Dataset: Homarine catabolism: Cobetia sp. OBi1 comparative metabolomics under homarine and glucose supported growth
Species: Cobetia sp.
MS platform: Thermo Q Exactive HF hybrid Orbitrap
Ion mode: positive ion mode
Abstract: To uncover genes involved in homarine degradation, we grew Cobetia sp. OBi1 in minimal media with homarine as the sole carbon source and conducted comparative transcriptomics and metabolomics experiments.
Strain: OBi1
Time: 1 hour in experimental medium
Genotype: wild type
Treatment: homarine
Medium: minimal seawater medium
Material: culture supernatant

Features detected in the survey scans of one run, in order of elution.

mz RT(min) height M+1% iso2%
96.056 9.60 9.6e4 - -
120.056 9.60 6.6e4 - -
97.040 9.60 6.4e4 - -
414.121 9.60 6.2e4 - -
107.061 9.60 5.8e4 - -
69.046 9.60 5.5e4 - -
123.056 9.60 4.7e4 - -
86.097 9.60 4.2e4 - -
141.955 9.60 4.1e4 - -
185.092 9.60 4.0e4 - -
148.112 9.60 3.8e4 - -
159.023 9.60 3.5e4 - -
137.057 9.60 3.5e4 - -
124.076 9.60 3.4e4 - -
97.051 9.60 3.1e4 - -
126.078 9.60 3.1e4 - -
277.083 9.60 2.6e4 - -
136.087 9.60 2.5e4 - -
168.077 9.60 2.3e4 - -
227.212 9.60 2.2e4 - -
114.559 9.60 2.1e4 - -
356.067 9.60 1.9e4 - -
203.103 9.61 7.0e4 - -
133.061 9.61 3.6e4 - -
122.072 9.61 3.6e4 - -
234.186 9.61 3.4e4 - -
136.076 9.61 3.2e4 - -
219.048 9.61 3.2e4 - -
227.376 9.61 2.9e4 - -
181.998 9.61 2.8e4 - -
151.087 9.61 2.8e4 - -
148.087 9.61 2.8e4 - -
84.081 9.61 2.7e4 - -
164.137 9.61 2.7e4 - -
141.114 9.61 2.6e4 - -
174.113 9.61 2.6e4 - -
127.062 9.61 2.6e4 - -
134.072 9.61 2.5e4 - -
139.062 9.61 2.4e4 - -
273.254 9.61 2.4e4 - -
160.108 9.63 5.3e4 - -
220.129 9.63 5.2e4 - -
145.097 9.63 4.6e4 - -
242.105 9.63 3.9e4 - -
184.058 9.63 3.5e4 - -
136.062 9.63 3.2e4 - -
140.057 9.63 3.1e4 - -
109.102 9.63 2.9e4 - -
159.077 9.63 2.7e4 - -
122.060 9.63 2.4e4 - -
106.066 9.63 2.4e4 - -
133.064 9.63 2.2e4 - -
171.077 9.63 2.0e4 - -
184.170 9.63 2.0e4 - -
286.249 9.63 1.9e4 - -
189.114 9.63 1.9e4 - -
151.062 9.64 8.3e4 - -
261.076 9.64 5.8e4 - -
184.064 9.64 5.6e4 - -
166.098 9.64 4.7e4 - -
241.117 9.64 3.1e4 - -
212.212 9.64 3.0e4 - -
101.080 9.64 2.8e4 - -
107.084 9.64 2.6e4 - -
721.507 9.64 2.5e4 - -
289.176 9.64 2.1e4 - -
213.094 9.64 2.0e4 - -
680.481 9.66 2.8e4 - -
222.951 9.66 2.6e4 - -
240.054 9.66 2.3e4 - -
211.170 9.66 2.3e4 - -
97.065 9.66 2.1e4 - -
60.058 9.67 1.5e5 - -
187.123 9.67 1.4e5 - -
212.074 9.67 9.3e4 - -
236.074 9.67 3.4e4 - -
172.097 9.67 2.8e4 - -
117.103 9.67 2.7e4 - -
235.081 9.67 2.0e4 - -
210.077 9.67 2.0e4 - -
95.063 9.67 1.9e4 - -
106.053 9.69 5.0e4 - -
182.082 9.69 3.5e4 - -
146.093 9.69 2.6e4 - -
536.166 9.69 2.5e4 - -
396.917 9.69 2.4e4 - -
162.113 9.71 1.1e5 - -
150.103 9.71 2.5e4 - -
285.168 9.71 2.0e4 - -
170.118 9.72 2.9e4 - -
369.135 9.72 2.3e4 - -
129.077 9.72 2.3e4 - -
159.150 9.72 2.1e4 - -
242.223 9.72 2.0e4 - -
294.952 9.72 1.9e4 - -
150.113 9.72 1.9e4 - -
291.013 9.74 2.9e4 - -
227.374 9.75 2.4e4 - -
154.087 9.75 2.0e4 - -
157.029 9.75 1.8e4 - -
128.057 9.77 1.7e5 - -
164.092 9.77 6.8e4 - -
147.040 9.77 3.1e4 - -
338.057 9.77 2.7e4 - -
220.170 9.77 2.7e4 - -
340.349 9.77 2.5e4 - -
166.059 9.77 2.3e4 - -
332.039 9.77 2.2e4 - -
133.134 9.77 2.0e4 - -
196.995 9.77 1.9e4 - -
79.042 9.77 1.8e4 - -
187.145 9.78 1.1e5 - -
106.053 9.78 2.6e4 - -
70.041 9.78 2.5e4 - -
108.045 9.78 2.3e4 - -
340.268 9.78 2.2e4 - -
273.127 9.78 2.0e4 - -
259.951 9.80 2.1e4 - -
339.182 9.80 1.8e4 - -
107.050 9.81 1.7e5 - -
225.074 9.81 3.2e4 - -
159.031 9.81 2.9e4 - -
149.060 9.81 2.1e4 - -
147.056 9.81 2.0e4 - -
275.091 9.83 3.4e4 - -
313.997 9.83 2.0e4 - -
127.062 9.83 1.9e4 - -
207.124 9.83 1.8e4 - -
96.045 9.84 1.5e5 - -
220.134 9.84 4.8e4 - -
131.082 9.84 4.4e4 - -
208.021 9.84 3.6e4 - -
72.045 9.84 2.6e4 - -
75.094 9.84 2.3e4 - -
223.039 9.84 2.3e4 - -
227.212 9.84 2.2e4 - -
140.144 9.84 1.9e4 - -
138.103 9.84 1.8e4 - -
189.114 9.84 1.8e4 - -
160.134 9.86 3.6e4 - -
238.108 9.86 3.3e4 - -
189.087 9.86 2.6e4 - -
180.109 9.86 2.4e4 - -
126.078 9.86 2.2e4 - -
149.083 9.86 2.2e4 - -
158.081 9.86 2.0e4 - -
187.123 9.87 9.7e4 23 31
106.052 9.87 3.5e4 - -
134.097 9.87 2.5e4 - -
92.071 9.89 2.6e4 - -
172.097 9.89 2.2e4 - -
139.076 9.89 2.1e4 - -
187.087 9.89 2.1e4 - -
139.988 9.91 1.8e5 - -
277.090 9.91 3.1e4 - -
114.559 9.91 2.9e4 - -
357.099 9.91 2.4e4 - -
142.004 9.91 1.9e4 - -
234.070 9.92 6.1e4 - -
129.041 9.92 3.8e4 - -
122.548 9.92 3.0e4 - -
82.053 9.92 2.3e4 - -
147.074 9.92 2.0e4 - -
60.058 9.94 1.5e5 - -
171.074 9.94 4.2e4 - -
106.053 9.94 3.1e4 - -
256.105 9.94 2.2e4 - -
273.254 9.94 2.0e4 - -
64.017 9.95 1.5e5 - -
152.029 9.95 6.6e4 - -
229.119 9.95 3.1e4 - -
340.268 9.95 2.3e4 - -
413.988 9.95 1.9e4 - -
174.011 9.97 5.3e4 - -
71.050 9.97 2.1e4 - -
371.093 9.97 1.9e4 - -
233.036 9.97 1.9e4 - -
126.103 9.98 2.1e4 - -
60.058 10.01 1.6e5 - -
181.015 10.01 7.0e4 - -
166.966 10.03 2.8e4 - -
166.050 10.03 2.2e4 - -
206.103 10.04 4.5e4 - -
144.102 10.04 2.3e4 - -
280.993 10.04 1.9e4 - -
213.087 10.06 8.6e4 - -
169.002 10.06 5.5e4 - -
179.064 10.06 2.0e4 - -
105.075 10.07 1.5e5 - -
205.069 10.07 8.1e4 - -
106.053 10.07 2.8e4 - -
400.888 10.07 2.1e4 - -
474.894 10.07 2.0e4 - -
180.982 10.09 7.1e4 - -
186.953 10.09 6.4e4 - -
138.067 10.09 3.1e4 - -
369.135 10.09 2.3e4 - -
210.930 10.11 2.6e4 - -
196.995 10.11 1.8e4 - -
165.991 10.12 5.3e4 - -
